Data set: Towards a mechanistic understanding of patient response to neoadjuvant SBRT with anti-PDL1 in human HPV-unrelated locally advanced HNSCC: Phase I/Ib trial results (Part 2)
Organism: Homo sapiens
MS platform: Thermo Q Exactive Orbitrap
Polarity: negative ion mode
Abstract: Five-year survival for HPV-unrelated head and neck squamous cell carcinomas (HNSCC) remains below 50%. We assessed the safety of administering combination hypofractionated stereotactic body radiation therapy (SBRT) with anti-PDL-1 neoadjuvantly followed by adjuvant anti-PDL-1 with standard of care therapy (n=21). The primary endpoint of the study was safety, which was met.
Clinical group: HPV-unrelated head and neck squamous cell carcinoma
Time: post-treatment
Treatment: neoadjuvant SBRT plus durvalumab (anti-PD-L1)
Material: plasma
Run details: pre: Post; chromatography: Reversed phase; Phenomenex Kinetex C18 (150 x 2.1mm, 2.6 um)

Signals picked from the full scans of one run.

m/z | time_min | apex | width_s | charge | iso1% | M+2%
582.980 | 0.70 | 9.0e4 | 5 | - | - | -
227.101 | 0.70 | 8.6e4 | 6 | - | - | -
130.943 | 0.70 | 8.3e4 | 2 | - | - | -
704.939 | 0.70 | 8.2e4 | 5 | - | - | -
672.992 | 0.70 | 7.8e4 | 4 | - | - | -
732.971 | 0.70 | 7.4e4 | 3 | - | - | -
664.983 | 0.70 | 6.4e4 | 3 | - | - | -
770.969 | 0.70 | 5.8e4 | 4 | - | - | -
784.984 | 0.70 | 5.1e4 | 5 | - | - | -
170.118 | 0.70 | 4.4e4 | 4 | - | - | -
720.913 | 0.70 | 3.3e4 | 3 | - | - | -
502.935 | 0.70 | 3.3e4 | 4 | - | - | -
500.915 | 0.70 | 3.2e4 | 5 | - | - | -
487.001 | 0.70 | 3.1e4 | 2 | - | - | -
434.947 | 0.70 | 2.6e4 | 2 | - | - | -
814.974 | 0.71 | 3.2e4 | 2 | - | - | -
706.899 | 0.71 | 2.9e4 | 4 | - | - | -
852.971 | 0.71 | 2.6e4 | 3 | - | - | -
868.945 | 0.71 | 2.5e4 | 3 | - | - | -
866.986 | 0.73 | 2.3e4 | 2 | - | - | -
239.997 | 0.73 | 2.0e4 | 3 | - | - | -
590.989 | 0.73 | 1.4e5 | 5 | - | - | -
592.947 | 0.73 | 1.3e5 | 5 | - | - | -
658.977 | 0.73 | 5.4e4 | 5 | - | - | -
263.979 | 0.73 | 4.9e4 | 5 | - | - | -
539.978 | 0.73 | 4.8e4 | 4 | - | - | -
772.927 | 0.73 | 4.4e4 | 4 | - | - | -
556.907 | 0.73 | 2.7e4 | 4 | - | - | -
664.921 | 0.73 | 2.5e4 | 3 | - | - | -
145.539 | 0.73 | 2.1e4 | 5 | - | - | -
295.089 | 0.73 | 1.9e4 | 3 | - | - | -
576.973 | 0.74 | 8.5e4 | 5 | - | - | -
756.954 | 0.74 | 5.2e4 | 4 | - | - | -
638.910 | 0.74 | 3.7e4 | 4 | - | - | -
352.921 | 0.74 | 2.5e4 | 4 | - | - | -
434.924 | 0.74 | 2.0e4 | 3 | - | - | -
606.963 | 0.74 | 1.8e5 | 5 | - | - | -
622.937 | 0.74 | 1.0e5 | 5 | - | - | -
674.950 | 0.74 | 9.5e4 | 4 | - | - | -
660.935 | 0.74 | 6.6e4 | 5 | - | - | -
